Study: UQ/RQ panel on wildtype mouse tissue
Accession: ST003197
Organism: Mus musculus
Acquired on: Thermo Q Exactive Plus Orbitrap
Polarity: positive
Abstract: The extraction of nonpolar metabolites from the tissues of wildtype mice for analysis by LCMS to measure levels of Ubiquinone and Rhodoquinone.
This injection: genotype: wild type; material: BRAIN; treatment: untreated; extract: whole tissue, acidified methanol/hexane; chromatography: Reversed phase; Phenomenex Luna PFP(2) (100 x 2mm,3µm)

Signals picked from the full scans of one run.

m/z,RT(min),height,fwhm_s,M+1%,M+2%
776.262,1.75,3.5e4,22,-,-
788.046,1.75,2.5e4,5,-,-
902.566,1.75,2.2e4,3,-,-
874.475,1.75,2.8e4,1,-,-
892.496,1.76,2.2e4,10,-,-
890.469,1.76,2.0e4,2,-,-
776.047,1.76,2.0e4,1,-,-
876.556,1.76,3.9e4,1,-,-
764.510,1.76,2.8e4,5,-,-
846.539,1.76,3.6e4,3,-,-
833.605,1.76,3.4e4,2,-,-
684.194,1.76,2.3e4,20,-,-
941.479,1.76,2.1e4,10,68,-
772.580,1.76,5.5e4,2,-,-
760.872,1.76,2.8e4,1,-,-
822.523,1.77,3.4e4,1,-,-
850.535,1.77,2.4e4,2,-,-
854.561,1.77,2.0e4,2,-,-
847.528,1.77,2.2e4,1,-,-
822.536,1.78,3.2e4,1,-,-
776.322,1.78,2.8e4,1,-,-
829.546,1.78,2.6e4,3,-,-
760.872,1.79,3.3e4,4,-,-
830.556,1.79,3.2e4,2,-,-
772.594,1.79,5.4e4,4,-,-
828.551,1.79,4.2e4,3,-,-
776.787,1.79,3.4e4,7,-,-
911.551,1.79,2.7e4,7,-,-
738.549,1.79,2.0e4,3,-,-
817.549,1.79,2.8e4,13,-,-
874.479,1.80,3.8e4,12,-,-
857.578,1.80,3.7e4,2,-,-
773.577,1.80,2.0e4,2,-,-
721.563,1.80,4.6e4,5,-,-
906.593,1.80,3.5e4,13,-,-
877.525,1.80,2.2e4,1,-,-
741.528,1.80,2.2e4,2,-,-
826.574,1.80,2.0e4,4,-,-
641.364,1.80,2.4e4,2,-,-
780.038,1.80,2.0e4,4,-,-
700.529,1.80,2.2e4,17,-,-
788.913,1.81,2.2e4,2,-,-
839.518,1.81,6.5e4,2,-,-
749.518,1.81,4.1e4,3,-,-
776.854,1.81,3.6e4,11,-,-
816.528,1.81,4.9e4,2,-,-
749.535,1.81,4.2e4,2,-,-
868.489,1.81,2.5e4,10,-,-
925.508,1.81,2.5e4,23,-,-
831.528,1.81,2.2e4,2,-,-
875.493,1.82,2.3e4,20,-,-
864.537,1.82,2.3e4,1,-,-
842.569,1.82,2.6e4,5,-,-
845.533,1.82,2.4e4,2,-,-
882.510,1.83,3.4e4,11,-,-
839.545,1.83,5.2e4,1,-,-
708.505,1.83,2.3e4,2,-,-
850.547,1.83,2.4e4,2,-,-
862.515,1.84,4.0e4,6,45,-
876.549,1.84,3.7e4,1,-,-
861.498,1.84,3.4e4,1,-,-
820.542,1.84,3.3e4,1,-,-
742.548,1.84,2.8e4,2,-,-
805.564,1.84,2.6e4,2,-,-
828.555,1.85,3.3e4,1,-,-
773.593,1.85,2.3e4,4,-,-
749.518,1.85,3.5e4,2,-,-
877.532,1.85,2.1e4,2,-,-
906.620,1.85,3.7e4,1,-,-
638.559,1.86,2.3e4,10,-,-
764.502,1.86,2.7e4,7,-,-
850.522,1.86,2.0e4,1,-,-
845.531,1.86,2.2e4,4,-,-
788.913,1.86,2.1e4,4,-,-
861.509,1.87,3.3e4,2,-,-
772.597,1.87,5.1e4,3,-,-
857.598,1.87,3.9e4,2,-,-
830.556,1.87,3.3e4,4,-,-
830.501,1.87,3.4e4,5,-,-
822.527,1.87,3.0e4,4,-,-
803.563,1.87,2.7e4,2,-,-
752.783,1.87,2.6e4,8,-,-
760.872,1.88,3.1e4,2,-,-
821.536,1.88,2.2e4,2,-,-
862.512,1.88,3.1e4,3,-,-
842.572,1.88,2.0e4,2,-,-
850.550,1.89,2.2e4,1,-,-
854.558,1.89,2.0e4,1,-,-
861.498,1.89,3.1e4,3,-,-
772.580,1.89,4.9e4,2,-,-
805.559,1.89,2.6e4,9,-,-
613.549,1.89,2.1e4,3,-,-
828.550,1.90,2.8e4,3,-,-
876.553,1.90,3.8e4,4,-,-
906.619,1.91,3.6e4,2,-,-
850.533,1.91,2.5e4,1,-,-
842.572,1.91,2.4e4,3,-,-
831.548,1.91,2.3e4,1,-,-
685.393,1.91,2.0e4,3,-,-
776.788,1.91,3.4e4,2,-,-
